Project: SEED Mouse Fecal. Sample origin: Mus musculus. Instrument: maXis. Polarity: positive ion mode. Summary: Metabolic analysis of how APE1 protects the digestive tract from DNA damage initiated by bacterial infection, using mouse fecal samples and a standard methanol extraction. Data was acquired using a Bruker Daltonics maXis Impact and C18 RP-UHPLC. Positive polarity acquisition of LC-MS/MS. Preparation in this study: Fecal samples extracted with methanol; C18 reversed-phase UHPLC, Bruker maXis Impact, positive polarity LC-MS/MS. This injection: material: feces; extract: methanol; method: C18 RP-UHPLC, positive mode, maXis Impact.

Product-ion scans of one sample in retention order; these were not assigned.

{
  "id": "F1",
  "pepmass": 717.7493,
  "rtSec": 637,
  "mz": [717.7471, 716.1665, 123.0449, 197.0833, 255.1262, 181.0883, 137.0598, 329.1649, 715.4855, 341.1654, 387.2031, 715.5924, 209.0841, 193.0898, 133.0894, 223.0988, 715.3643, 385.1895, 313.1675, 409.2757, 714.6257, 237.1116, 271.1178, 496.3378, 235.1370, 399.2066, 415.2052, 283.1198, 117.0939, 211.0967, 345.1672, 267.1259, 183.0686, 403.2056, 667.4628, 504.3350],
  "relInt": [100, 23, 10, 6, 6, 5, 5, 5, 5, 4, 4, 4, 4, 4, 4, 4, 4, 3, 3, 3, 3, 3, 3, 3, 3, 3, 3, 3, 3, 3, 3, 3, 3, 3, 3, 3]
}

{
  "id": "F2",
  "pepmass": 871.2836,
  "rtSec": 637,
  "mz": [871.2811, 822.5798, 822.9158, 822.2485, 823.2548, 540.3669, 482.3242, 438.2979, 511.3483, 117.0943, 175.1367, 569.3862, 525.3622, 627.4316, 424.2778, 233.1794, 554.3829, 853.6047, 157.1259, 823.5849, 540.8633, 867.9296, 99.0827, 467.3190, 496.3373, 868.5890, 598.4100, 656.4556, 511.8479, 489.3328, 123.0443, 583.4063, 197.0834, 482.8260, 477.3134, 868.2515],
  "relInt": [100, 6, 4, 3, 3, 2, 2, 2, 2, 2, 2, 2, 2, 2, 2, 1, 1, 1, 1, 1, 1, 1, 1, 1, 1, 1, 1, 1, 1, 1, 1, 1, 1, 1, 1, 1]
}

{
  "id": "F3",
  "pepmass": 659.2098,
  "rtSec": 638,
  "mz": [659.2086, 409.2753, 447.3016, 467.3184, 123.0445, 329.1659, 438.2973, 657.5806, 496.3396, 380.2549, 181.0876, 525.3629, 389.2641, 656.5826, 255.1268, 117.0938, 209.0832, 554.3843, 175.1370, 313.1713, 137.0610, 467.8200, 195.1016, 197.0819, 341.1632, 621.4324, 505.3498, 371.2474, 237.1145, 193.0895, 253.1097, 351.2276, 233.1794, 267.1279, 563.3903, 657.3904],
  "relInt": [100, 15, 13, 12, 12, 12, 11, 11, 11, 11, 10, 10, 9, 9, 8, 8, 8, 7, 6, 6, 6, 6, 6, 6, 6, 5, 5, 5, 5, 5, 5, 5, 5, 5, 5, 4]
}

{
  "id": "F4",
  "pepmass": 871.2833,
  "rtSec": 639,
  "mz": [871.2817, 822.5846, 822.9155, 822.2473, 823.2501, 467.3193, 511.3428, 175.1369, 438.2984, 540.3644, 117.0931, 482.3240, 496.3385, 409.2735, 424.2788, 868.3452, 525.3613, 123.0441, 453.3004, 115.0780, 540.8677, 424.7857, 554.3843, 186.1277, 447.3004, 867.9234, 583.3972, 853.6033, 627.4300, 868.2719, 197.0842, 460.3106, 395.2633, 233.1793, 868.5970, 554.8800],
  "relInt": [100, 5, 4, 3, 3, 2, 2, 2, 2, 2, 2, 2, 2, 1, 1, 1, 1, 1, 1, 1, 1, 1, 1, 1, 1, 1, 1, 1, 1, 1, 1, 1, 1, 1, 1, 1]
}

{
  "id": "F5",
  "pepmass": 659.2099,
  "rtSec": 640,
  "mz": [659.2088, 657.5877, 123.0448, 329.1664, 409.2751, 255.1259, 467.3211, 447.2983, 181.0879, 197.0837, 496.3399, 209.0830, 438.3003, 525.3657, 380.2560, 223.1013, 389.2555, 237.1161, 341.1637, 271.1228, 313.1689, 235.1329, 117.0956, 325.1686, 183.0674, 175.1354, 656.5788, 313.2044, 345.1584, 563.3868, 195.1036, 295.1581, 505.3450, 387.2083, 525.8682, 554.8840],
  "relInt": [100, 13, 12, 8, 7, 7, 7, 7, 7, 6, 6, 6, 6, 5, 5, 5, 4, 4, 4, 4, 4, 4, 4, 4, 4, 4, 4, 4, 3, 3, 3, 3, 3, 3, 3, 3]
}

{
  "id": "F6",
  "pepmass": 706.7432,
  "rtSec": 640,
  "mz": [706.7394, 329.1639, 123.0452, 137.0601, 255.1256, 197.0835, 237.1134, 387.2046, 209.0825, 267.1281, 399.2081, 181.0882, 704.2272, 223.0968, 703.2418, 175.1370, 703.4849, 253.1429, 403.1995, 195.1048, 453.3024, 117.0950, 369.2007, 343.1813, 193.0892, 235.1350, 325.1732, 323.1569, 157.1244, 309.1710, 403.2611, 309.1382, 385.1950, 504.3398, 239.1323, 115.0760],
  "relInt": [100, 10, 8, 8, 7, 6, 4, 4, 4, 4, 4, 4, 4, 4, 4, 3, 3, 3, 3, 3, 3, 3, 3, 3, 3, 3, 3, 3, 3, 3, 3, 3, 3, 2, 2, 2]
}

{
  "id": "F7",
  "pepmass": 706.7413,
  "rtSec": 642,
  "mz": [706.7404, 123.0452, 137.0609, 329.1650, 197.0831, 237.1140, 255.1268, 195.1033, 235.1373, 181.0883, 387.2057, 211.0983, 209.0837, 403.2078, 193.0881, 175.1372, 385.1879, 117.0933, 341.1639, 369.1950, 383.2107, 367.2177, 496.3338, 703.4914, 253.1105, 343.1802, 399.2109, 121.0644, 381.1996, 313.1738, 271.1191, 525.3586, 335.1552, 380.2558, 223.1025, 467.3147],
  "relInt": [100, 10, 9, 8, 7, 7, 7, 6, 6, 5, 4, 4, 4, 3, 3, 3, 3, 3, 3, 3, 3, 3, 3, 3, 3, 3, 3, 3, 2, 2, 2, 2, 2, 2, 2, 2]
}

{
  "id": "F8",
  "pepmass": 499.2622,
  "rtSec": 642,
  "mz": [123.0446, 181.0884, 255.1274, 197.0839, 209.0834, 137.0617, 237.1145, 295.1599, 195.1044, 499.2690, 193.0889, 253.1086, 235.1371, 183.0668, 223.1011, 309.1752, 497.2901, 251.1335, 165.0560, 177.0930, 179.1077, 369.1942, 163.0772, 239.0916, 221.1189, 179.0725, 267.1276, 211.0994, 281.1411, 139.0398, 123.0833, 293.1456, 309.1356, 256.1301, 239.1309, 139.0755],
  "relInt": [100, 54, 52, 47, 33, 32, 32, 32, 31, 28, 28, 27, 26, 26, 26, 23, 22, 22, 20, 20, 19, 19, 18, 18, 17, 17, 17, 15, 13, 12, 12, 12, 12, 12, 12, 11]
}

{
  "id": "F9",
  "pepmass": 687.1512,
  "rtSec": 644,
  "mz": [687.1505, 123.0450, 329.1649, 684.7299, 685.4567, 181.0877, 684.9758, 685.2316, 438.2943, 685.5901, 137.0604, 684.4772, 467.3169, 197.0847, 409.2732, 255.1254, 117.0948, 237.1159, 380.2547, 209.0813, 223.0987, 496.3392, 505.3471, 385.1923, 447.3046, 369.1989, 311.1545, 195.1030, 621.4296, 554.3832, 679.4750, 267.1272, 389.2575, 563.3896, 179.0728, 295.1575],
  "relInt": [100, 6, 5, 5, 5, 5, 4, 4, 4, 4, 4, 4, 3, 3, 3, 3, 3, 3, 3, 3, 2, 2, 2, 2, 2, 2, 2, 2, 2, 2, 2, 2, 2, 2, 2, 2]
}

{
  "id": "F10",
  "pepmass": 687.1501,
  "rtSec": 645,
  "mz": [687.1501, 684.7288, 684.9810, 684.4739, 467.3192, 329.1666, 438.2987, 123.0442, 447.3039, 685.4576, 389.2599, 505.3459, 679.4756, 685.2261, 496.3411, 409.2761, 621.4339, 255.1253, 197.0853, 685.5903, 563.3934, 137.0606, 209.0823, 525.3619, 438.7988, 117.0955, 195.1042, 409.7765, 181.0895, 380.2553, 237.1156, 193.0890, 369.1974, 223.0981, 554.3847, 253.1123],
  "relInt": [100, 4, 4, 3, 3, 3, 3, 2, 2, 2, 2, 2, 2, 2, 2, 2, 2, 2, 2, 2, 2, 1, 1, 1, 1, 1, 1, 1, 1, 1, 1, 1, 1, 1, 1, 1]
}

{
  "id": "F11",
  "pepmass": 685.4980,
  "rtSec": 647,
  "mz": [447.3008, 467.3178, 389.2608, 409.2762, 438.2979, 505.3447, 563.3884, 679.4787, 123.0450, 621.4341, 329.1639, 181.0871, 525.3623, 117.0938, 409.7755, 209.0828, 496.3376, 496.8418, 255.1244, 186.1279, 554.3817, 467.8228, 380.2523, 195.1052, 137.0607, 351.2304, 680.4856, 175.1370, 331.2122, 183.0678, 627.5840],
  "relInt": [100, 87, 82, 79, 75, 69, 68, 68, 67, 63, 59, 53, 53, 51, 48, 47, 46, 42, 42, 42, 41, 41, 40, 39, 39, 37, 36, 36, 34, 31, 30]
}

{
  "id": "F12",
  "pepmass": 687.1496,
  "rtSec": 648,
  "mz": [687.1494, 684.7274, 684.9769, 409.2739, 684.4768, 447.3041, 438.2973, 679.4781, 329.1639, 467.3198, 496.3397, 685.2285, 389.2582, 621.4300, 380.2545, 505.3470, 685.4603, 563.3892, 525.3610, 438.8008, 117.0941, 186.1282, 197.0839, 123.0440, 685.5881, 137.0602, 680.4829, 351.2339, 467.8186, 255.1273, 209.0849, 175.1379, 313.2065, 409.7749, 554.3867, 181.0880],
  "relInt": [100, 5, 3, 3, 2, 2, 2, 2, 2, 2, 2, 2, 2, 2, 2, 2, 2, 1, 1, 1, 1, 1, 1, 1, 1, 1, 1, 1, 1, 1, 1, 1, 1, 1, 1, 1]
}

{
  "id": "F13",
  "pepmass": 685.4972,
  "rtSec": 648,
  "mz": [467.3181, 438.2969, 447.3012, 409.2757, 389.2599, 679.4767, 496.3420, 621.4283, 117.0938, 505.3473, 123.0438, 380.2526, 175.1374, 329.1678, 563.3898, 351.2278, 255.1255, 554.3865, 209.0830, 313.2054, 680.4788, 409.7801, 181.0875, 193.0897, 211.0986, 467.8176, 496.8426, 525.3618, 195.1035, 448.3065],
  "relInt": [100, 97, 77, 75, 71, 70, 61, 58, 58, 57, 46, 46, 44, 42, 42, 38, 36, 36, 35, 34, 34, 34, 34, 33, 33, 32, 32, 32, 32, 31]
}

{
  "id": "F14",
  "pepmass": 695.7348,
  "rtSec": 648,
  "mz": [695.7330, 197.0817, 123.0444, 329.1633, 387.2059, 137.0608, 209.0813, 181.0857, 692.4866, 211.0997, 255.1279, 251.1335, 179.0717, 193.0902, 438.2982, 351.1866, 237.1104, 409.2756, 177.0937, 223.1026, 295.1599, 269.1437, 693.4075, 186.1278, 271.1209, 115.0778, 343.1814, 117.0942, 249.1139, 267.1267, 679.4716, 183.0674, 467.3126, 195.1053, 397.1931, 207.1034],
  "relInt": [100, 8, 8, 7, 5, 5, 4, 4, 4, 4, 4, 4, 3, 3, 3, 3, 3, 3, 3, 3, 3, 3, 3, 3, 3, 3, 3, 3, 3, 3, 3, 3, 3, 3, 2, 2]
}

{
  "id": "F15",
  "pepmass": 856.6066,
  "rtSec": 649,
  "mz": [856.6064, 489.3320, 467.3203, 117.0929, 525.3615, 547.3707, 438.2976, 576.3919, 496.3400, 853.5971, 460.3101, 137.0598, 409.2769, 179.1213, 612.4295, 518.3527, 431.2865, 467.8148, 496.8423, 99.0836, 547.8718, 175.1345, 854.6149, 634.4374, 583.8995, 402.2686, 489.8327, 663.4644, 621.4341, 351.2293, 583.4063, 576.9003, 373.2473, 679.4742, 447.3052, 525.8612],
  "relInt": [100, 2, 2, 2, 2, 2, 2, 2, 2, 2, 2, 1, 1, 1, 1, 1, 1, 1, 1, 1, 1, 1, 1, 1, 1, 1, 1, 1, 1, 1, 1, 1, 1, 1, 1, 1]
}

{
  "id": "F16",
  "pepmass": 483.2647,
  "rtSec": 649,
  "mz": [123.0440, 237.1155, 181.0868, 223.0984, 235.1348, 481.2459, 193.0888, 251.1316, 195.1025, 483.2644, 221.1178, 179.0712, 481.2793, 177.0940, 209.0832, 197.0841, 137.0607, 295.1615, 255.1248, 179.1082, 183.0677, 293.1426, 335.1903, 165.0565, 239.1296, 211.0951, 267.1238, 291.1624, 277.1474, 121.0660, 163.0781, 237.1544, 138.0667, 351.1822, 205.0877, 309.1728],
  "relInt": [100, 59, 47, 43, 39, 37, 34, 34, 34, 31, 30, 30, 29, 27, 26, 26, 26, 23, 23, 22, 21, 19, 19, 19, 18, 17, 17, 16, 16, 15, 15, 15, 15, 15, 14, 14]
}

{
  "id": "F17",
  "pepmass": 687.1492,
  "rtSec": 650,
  "mz": [687.1494, 684.7263, 684.9757, 684.4751, 685.2296, 438.2981, 685.4688, 409.2758, 389.2592, 447.3034, 496.3404, 467.3199, 679.4759, 329.1652, 525.3632, 621.4314, 123.0446, 438.7964, 563.3903, 505.3453, 117.0936, 380.2513, 409.7772, 467.8187, 255.1255, 181.0883, 685.5883, 209.0838, 351.2301, 186.1288, 137.0608, 175.1375, 197.0840, 313.2048, 385.1928, 525.8656],
  "relInt": [100, 6, 5, 4, 3, 3, 3, 2, 2, 2, 2, 2, 2, 2, 2, 2, 2, 2, 2, 1, 1, 1, 1, 1, 1, 1, 1, 1, 1, 1, 1, 1, 1, 1, 1, 1]
}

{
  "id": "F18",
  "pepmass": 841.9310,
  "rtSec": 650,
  "mz": [841.9309, 525.3611, 467.3182, 496.3396, 438.2948, 612.4265, 583.4080, 496.8409, 409.2743, 554.3810, 447.3018, 438.7996, 612.9267, 186.1297, 117.0943, 467.8214, 641.4468, 554.8816, 389.2585, 795.5605, 583.9075, 621.4278, 670.4622, 525.8627, 380.2526, 737.5155, 409.7768, 175.1371, 505.3448, 215.1499, 679.4810, 157.1252, 563.3871, 233.1821, 670.9756, 641.9495],
  "relInt": [100, 4, 4, 4, 3, 2, 2, 2, 2, 2, 2, 2, 2, 2, 2, 2, 1, 1, 1, 1, 1, 1, 1, 1, 1, 1, 1, 1, 1, 1, 1, 1, 1, 1, 1, 1]
}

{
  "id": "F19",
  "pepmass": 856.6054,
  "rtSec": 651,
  "mz": [856.6064, 489.3332, 518.3542, 467.3197, 496.3396, 554.3833, 525.3622, 117.0938, 460.3099, 175.1368, 438.2964, 409.2734, 583.4045, 605.4146, 402.2670, 554.8868, 853.6014, 99.0834, 795.5623, 612.4285, 460.8134, 576.3999, 518.8540, 157.1276, 737.5145, 505.3468, 433.2884, 547.3777, 547.8715, 576.8968, 447.3012, 605.9190, 525.8632, 380.2535, 373.2476, 375.2444],
  "relInt": [100, 2, 2, 2, 2, 2, 2, 2, 2, 2, 2, 1, 1, 1, 1, 1, 1, 1, 1, 1, 1, 1, 1, 1, 1, 1, 1, 1, 1, 1, 1, 1, 1, 1, 1, 1]
}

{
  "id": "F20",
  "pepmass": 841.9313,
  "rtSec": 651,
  "mz": [841.9296, 467.3194, 496.3389, 438.2950, 525.3591, 554.3813, 583.4037, 409.2743, 612.4280, 380.2527, 467.8191, 175.1372, 525.8624, 389.2584, 117.0941, 447.3001, 583.9106, 679.4684, 554.8855, 795.5561, 438.7958, 496.8416, 505.3475, 621.4296, 737.5172, 612.9297, 409.7766, 641.4509, 641.9457, 563.3884, 186.1281, 157.1073, 233.1794, 313.2053, 351.2336, 670.4716],
  "relInt": [100, 4, 3, 3, 3, 3, 3, 2, 2, 2, 2, 2, 2, 2, 2, 2, 2, 1, 1, 1, 1, 1, 1, 1, 1, 1, 1, 1, 1, 1, 1, 1, 1, 1, 1, 1]
}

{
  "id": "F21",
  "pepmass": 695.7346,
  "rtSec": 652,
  "mz": [695.7333, 137.0599, 197.0831, 329.1633, 123.0448, 211.0982, 496.3441, 181.0860, 387.2065, 195.1051, 255.1262, 209.0856, 409.2765, 193.0855, 271.1200, 223.0984, 391.2529, 313.1667, 295.1572, 285.1366, 235.1357, 179.0709, 385.1897, 438.2953, 311.1500, 569.3862, 351.2263, 237.1149, 439.2866, 163.0762, 467.3262, 115.0759, 251.1346, 267.1284, 349.2069, 489.3264],
  "relInt": [100, 8, 7, 7, 6, 5, 4, 4, 3, 3, 3, 3, 3, 3, 3, 3, 3, 3, 3, 3, 3, 3, 2, 2, 2, 2, 2, 2, 2, 2, 2, 2, 2, 2, 2, 2]
}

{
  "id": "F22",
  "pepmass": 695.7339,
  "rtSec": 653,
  "mz": [695.7317, 123.0445, 197.0819, 137.0607, 195.1030, 409.2687, 209.0852, 181.0887, 467.3167, 237.1199, 313.1641, 223.0991, 193.0894, 329.1637, 255.1238, 387.2081, 438.2954, 271.1181, 447.3086, 525.3690, 293.1732, 526.3599, 341.1641, 613.4193, 489.3331, 267.1269, 439.2870, 554.3813, 253.1115, 211.1001, 380.2553, 381.1972, 99.0829, 251.1335, 175.1373, 349.2088],
  "relInt": [100, 8, 5, 4, 4, 4, 3, 3, 3, 3, 3, 3, 3, 3, 3, 2, 2, 2, 2, 2, 2, 2, 2, 2, 2, 2, 2, 2, 2, 2, 2, 2, 2, 2, 2, 2]
}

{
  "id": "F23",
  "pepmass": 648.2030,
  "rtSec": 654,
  "mz": [648.2022, 329.1638, 123.0451, 137.0610, 197.0844, 181.0869, 255.1266, 341.1661, 313.1678, 209.0812, 211.0968, 343.1814, 195.1022, 237.1148, 193.0873, 295.1582, 645.5481, 223.0987, 251.1279, 345.1592, 311.1534, 271.1197, 179.0720, 385.1936, 431.2890, 283.1234, 325.1687, 253.1112, 365.1957, 645.4825, 221.1185, 645.3615, 645.4301, 163.0780, 357.1591, 217.1095],
  "relInt": [100, 26, 18, 14, 13, 12, 11, 9, 9, 9, 9, 8, 8, 7, 6, 6, 6, 6, 5, 5, 5, 5, 5, 4, 4, 4, 4, 4, 4, 4, 4, 4, 4, 4, 4, 3]
}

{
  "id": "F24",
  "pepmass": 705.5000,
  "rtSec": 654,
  "mz": [705.4898, 329.1632, 438.2936, 137.0603, 123.0443, 197.0824, 409.2771, 255.1256, 380.2520, 209.0846, 467.3193, 403.1990, 385.1874, 341.1606, 496.3351, 389.2611, 195.1032, 181.0869, 253.1107, 686.8091, 271.1216, 505.3476, 447.2994, 267.1248, 679.4700, 519.3447, 554.3768, 687.1428, 496.8413, 193.0891, 211.0969, 525.3641, 438.7965, 313.2041, 554.8792],
  "relInt": [100, 59, 52, 49, 47, 44, 42, 41, 38, 35, 32, 32, 29, 28, 27, 26, 26, 25, 25, 24, 23, 22, 22, 22, 22, 21, 21, 21, 20, 20, 19, 19, 18, 18, 18]
}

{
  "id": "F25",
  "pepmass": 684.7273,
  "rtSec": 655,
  "mz": [684.7243, 123.0441, 181.0886, 255.1269, 329.1645, 197.0823, 137.0606, 253.1100, 193.0876, 447.3020, 409.2751, 369.1941, 679.4762, 195.1038, 237.1148, 209.0860, 496.3392, 175.1360, 563.3837, 179.1105, 307.1591, 323.1512, 505.3447, 295.1578, 381.1960, 385.1898, 271.1201, 313.1667, 211.0961, 525.3664],
  "relInt": [100, 14, 13, 11, 11, 10, 10, 8, 7, 6, 6, 6, 6, 6, 6, 5, 5, 5, 5, 5, 5, 5, 4, 4, 4, 4, 4, 4, 4, 4]
}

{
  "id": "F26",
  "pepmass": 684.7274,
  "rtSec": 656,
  "mz": [684.7269, 123.0441, 181.0872, 209.0825, 137.0607, 329.1644, 255.1281, 197.0827, 195.1037, 193.0872, 237.1141, 385.1921, 381.1940, 367.1806, 211.0992, 409.2730, 251.1307, 369.1952, 253.1110, 467.3156, 325.1705, 117.0938, 447.2954, 223.0985, 505.3435, 496.3369, 267.1271, 271.1209, 313.1694],
  "relInt": [100, 15, 13, 10, 10, 9, 9, 8, 7, 7, 7, 6, 5, 5, 5, 5, 5, 5, 5, 5, 4, 4, 4, 4, 4, 4, 4, 4, 4]
}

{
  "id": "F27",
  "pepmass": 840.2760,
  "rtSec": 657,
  "mz": [496.3386, 467.3184, 438.2967, 525.3606, 554.3824, 583.4028, 409.2730, 612.4272, 380.2530, 467.8195, 525.8609, 496.8414, 438.7987, 737.5182, 795.5605, 641.4472, 583.9022, 389.2609, 505.3420, 175.1360, 117.0937, 447.3033, 186.1272, 554.8829, 612.9301, 679.4705, 409.7780, 563.3903, 670.4667, 621.4312, 641.9438, 157.1062, 215.1497, 233.1815, 99.0826, 380.7568],
  "relInt": [100, 97, 85, 82, 78, 76, 69, 65, 57, 57, 56, 55, 55, 55, 46, 44, 42, 41, 40, 40, 39, 38, 36, 34, 32, 31, 31, 31, 28, 27, 26, 25, 25, 22, 21, 21]
}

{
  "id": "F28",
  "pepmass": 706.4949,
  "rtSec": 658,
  "mz": [706.4952, 409.2726, 467.3174, 438.2944, 329.1650, 496.3405, 380.2542, 255.1256, 447.3055, 525.3622, 123.0449, 389.2596, 679.4739, 505.3459, 554.3808, 621.4306, 137.0607, 563.3876, 409.7772, 351.2295, 403.2032, 583.4072, 117.0938, 181.0879, 496.8371, 175.1369, 211.0993, 438.7998],
  "relInt": [100, 3, 3, 3, 2, 2, 2, 2, 2, 2, 2, 2, 2, 2, 2, 1, 1, 1, 1, 1, 1, 1, 1, 1, 1, 1, 1, 1]
}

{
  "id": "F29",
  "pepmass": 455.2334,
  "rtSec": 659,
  "mz": [123.0438, 209.0821, 197.0836, 181.0869, 137.0605, 237.1117, 267.1259, 211.0990, 121.0662, 235.1352, 223.0986, 195.1038, 183.0659, 323.1540, 251.1316, 179.0711, 179.1109, 193.0868, 255.1274, 295.1594, 269.1396, 165.0919, 311.1575, 325.1685, 239.0940, 265.1086, 155.0716, 453.2250, 235.0979, 253.1123, 253.1460, 165.0549, 249.1147, 207.1011, 221.1220, 329.1667],
  "relInt": [100, 61, 34, 34, 33, 31, 31, 29, 28, 27, 27, 27, 24, 24, 21, 20, 20, 19, 18, 18, 17, 17, 16, 15, 15, 14, 14, 14, 13, 13, 13, 13, 12, 12, 10, 10]
}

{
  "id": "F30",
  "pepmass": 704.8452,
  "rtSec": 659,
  "mz": [438.2957, 467.3202, 447.2998, 409.2751, 389.2605, 621.4271, 496.3396, 380.2532, 679.4780, 329.1651, 123.0443, 438.8010, 505.3440, 467.8215, 197.0832, 563.3871, 117.0932, 525.3608, 313.2030, 554.3824, 137.0614, 209.0826, 409.7764, 181.0884, 496.8449, 612.4236, 680.4738, 195.1058],
  "relInt": [100, 93, 73, 68, 68, 67, 67, 60, 58, 57, 56, 50, 50, 46, 46, 44, 43, 42, 40, 40, 39, 38, 35, 34, 34, 33, 33, 32]
}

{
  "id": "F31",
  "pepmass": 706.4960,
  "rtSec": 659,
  "mz": [706.4958, 438.2961, 447.3021, 496.3388, 467.3180, 409.2733, 525.3593, 389.2582, 679.4752, 123.0446, 117.0937, 554.3815, 621.4312, 563.3903, 496.8419, 380.2542, 505.3427, 438.8004, 409.7762, 175.1363, 255.1269, 467.8208, 181.0863, 583.4011, 329.1665, 197.0827, 371.2482, 680.4727, 137.0605, 351.2316],
  "relInt": [100, 2, 2, 2, 2, 2, 2, 2, 2, 2, 1, 1, 1, 1, 1, 1, 1, 1, 1, 1, 1, 1, 1, 1, 1, 1, 1, 1, 1, 1]
}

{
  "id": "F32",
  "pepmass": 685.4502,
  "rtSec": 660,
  "mz": [685.4490, 123.0441, 181.0879, 255.1254, 329.1637, 197.0819, 253.1101, 237.1169, 209.0838, 195.1042, 409.2744, 137.0602, 683.5958, 369.1959, 609.4078, 683.3557, 341.1636, 179.0741, 665.4634, 385.1902, 223.0990, 387.2103, 251.1315, 211.0982, 467.3152],
  "relInt": [100, 2, 1, 1, 1, 1, 1, 1, 1, 1, 1, 1, 1, 1, 1, 1, 1, 1, 1, 1, 1, 1, 1, 1, 1]
}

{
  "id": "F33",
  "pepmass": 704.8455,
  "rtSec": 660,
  "mz": [467.3172, 438.2958, 389.2579, 496.3392, 525.3587, 409.2744, 447.3011, 505.3450, 380.2541, 679.4750, 554.3856, 496.8387, 438.7990, 329.1637, 123.0448, 621.4351, 467.8197, 563.3845, 197.0828, 351.2311, 117.0943, 186.1281, 255.1264, 525.8629, 181.0869, 175.1373, 641.4465],
  "relInt": [100, 90, 80, 78, 75, 73, 72, 72, 63, 59, 56, 53, 50, 49, 49, 47, 42, 40, 38, 38, 38, 38, 36, 33, 32, 31, 30]
}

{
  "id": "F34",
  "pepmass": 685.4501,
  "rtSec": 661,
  "mz": [685.4495, 683.6062, 123.0437, 137.0610, 197.0826, 237.1117, 255.1268, 385.1921, 329.1675, 181.0874, 209.0829, 253.1098, 341.1670, 193.0887, 211.0963, 683.3652, 281.1417, 554.3824, 438.2973, 369.1947, 195.1049, 251.1302, 313.1682, 269.1418, 323.1519, 311.1558, 117.0957, 447.3001, 496.2772, 223.0991, 417.2762, 496.3391, 267.1255],
  "relInt": [100, 2, 2, 1, 1, 1, 1, 1, 1, 1, 1, 1, 1, 1, 1, 1, 1, 1, 1, 1, 1, 1, 1, 1, 1, 1, 1, 1, 1, 1, 1, 1, 1]
}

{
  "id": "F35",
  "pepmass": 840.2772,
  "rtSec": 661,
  "mz": [467.3176, 438.2962, 496.3396, 554.3812, 525.3606, 380.2534, 409.2740, 612.4253, 795.5575, 496.8381, 583.4053, 737.5164, 554.8856, 525.8608, 467.8191, 389.2605, 447.3039, 117.0936, 641.4448, 438.7977, 612.9280, 583.9094, 679.4717, 505.3448, 186.1272, 175.1373, 409.7750, 157.1246, 157.1055, 563.3856, 621.4321, 670.4677, 380.7589, 233.1793, 351.2326, 699.4881],
  "relInt": [100, 81, 75, 63, 60, 54, 51, 47, 46, 45, 45, 44, 43, 41, 36, 36, 35, 34, 32, 30, 29, 28, 28, 27, 26, 26, 25, 23, 22, 21, 20, 19, 19, 19, 19, 17]
}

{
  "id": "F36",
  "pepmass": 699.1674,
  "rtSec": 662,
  "mz": [695.7319, 695.9831, 696.2331, 696.4854, 695.4816, 467.3197, 438.2966, 496.3398, 696.7354, 447.3008, 505.3470, 380.2532, 123.0449, 525.3596, 409.2769, 255.1267, 389.2602, 117.0935, 679.4712, 697.6464, 467.8170, 621.4283, 438.7971, 209.0836, 496.8400, 197.0834, 563.3876, 329.1623, 313.2054, 175.1370, 195.1021, 137.0604, 181.0882, 211.0979, 554.3837, 237.1132],
  "relInt": [100, 99, 66, 38, 28, 19, 17, 15, 15, 14, 13, 12, 11, 11, 11, 11, 11, 10, 10, 9, 9, 8, 7, 7, 7, 7, 7, 7, 7, 6, 6, 6, 6, 6, 5, 5]
}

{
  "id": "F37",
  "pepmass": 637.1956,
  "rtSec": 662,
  "mz": [637.1960, 123.0437, 329.1636, 237.1138, 181.0876, 197.0824, 255.1247, 209.0821, 195.1039, 223.0981, 323.1543, 211.0981, 467.3171, 137.0598, 251.1310, 193.0884, 554.3800, 165.0553, 179.1075, 389.2610, 295.1581, 271.1196, 221.1187, 179.0724, 253.1133, 267.1241, 635.3563, 496.3385, 117.0946, 339.1500, 313.1641, 293.1820, 635.4230, 380.2552, 583.4010, 283.1186],
  "relInt": [100, 17, 17, 11, 9, 9, 8, 8, 7, 7, 6, 6, 6, 6, 6, 5, 5, 5, 5, 5, 5, 4, 4, 4, 4, 4, 4, 4, 4, 4, 4, 4, 4, 3, 3, 3]
}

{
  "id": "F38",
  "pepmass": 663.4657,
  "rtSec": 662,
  "mz": [495.2788, 551.3405, 607.4037, 123.0439, 439.2117, 663.4565, 197.0814, 496.2814, 137.0603, 329.1626, 552.3448, 195.1033, 255.1254, 181.0879, 608.4034, 325.1670, 661.3489, 237.1148, 209.0830, 345.1592, 661.5084, 313.1671, 311.1591, 440.2149, 251.1317, 283.1225, 223.0994, 235.1365, 221.1203, 177.0935, 253.1455, 341.1667, 661.4504, 267.1271, 193.0866, 179.0717],
  "relInt": [100, 60, 42, 37, 32, 30, 28, 28, 26, 26, 23, 23, 20, 19, 18, 15, 14, 13, 13, 13, 11, 11, 11, 10, 10, 10, 10, 10, 10, 10, 9, 9, 9, 9, 8, 8]
}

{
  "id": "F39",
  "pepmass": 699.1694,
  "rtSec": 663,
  "mz": [695.7313, 695.9822, 696.2322, 696.4832, 695.4840, 438.2966, 467.3164, 389.2582, 447.3005, 696.7321, 380.2538, 409.2740, 496.3429, 123.0437, 117.0932, 438.7997, 505.3415, 351.2314, 181.0871, 329.1627, 563.3902, 554.3813, 696.9861, 697.6511, 621.4319, 197.0824, 467.8170, 195.1030, 679.4766, 496.8403, 255.1239, 209.0840, 554.8859, 525.3591, 137.0608, 223.0985],
  "relInt": [100, 97, 72, 31, 23, 19, 17, 14, 13, 13, 13, 12, 12, 11, 11, 11, 10, 10, 9, 9, 8, 8, 8, 8, 8, 7, 7, 7, 7, 7, 6, 6, 6, 6, 6, 6]
}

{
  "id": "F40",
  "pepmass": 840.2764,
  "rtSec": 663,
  "mz": [467.3170, 496.3391, 438.2954, 525.3611, 554.3811, 409.2751, 583.4021, 612.4261, 496.8397, 380.2548, 447.2990, 795.5632, 438.8005, 467.8182, 389.2586, 737.5162, 554.8840, 525.8636, 117.0930, 175.1364, 583.9067, 409.7775, 641.4427, 679.4702, 612.9257, 186.1278, 670.4659, 641.9481, 621.4297, 313.2054, 505.3456, 157.1250, 738.5280, 233.1799, 99.0830, 555.3873],
  "relInt": [100, 92, 91, 82, 82, 65, 50, 50, 49, 49, 47, 44, 43, 43, 39, 38, 36, 36, 36, 35, 35, 34, 33, 32, 31, 28, 27, 26, 25, 25, 24, 24, 23, 21, 21, 21]
}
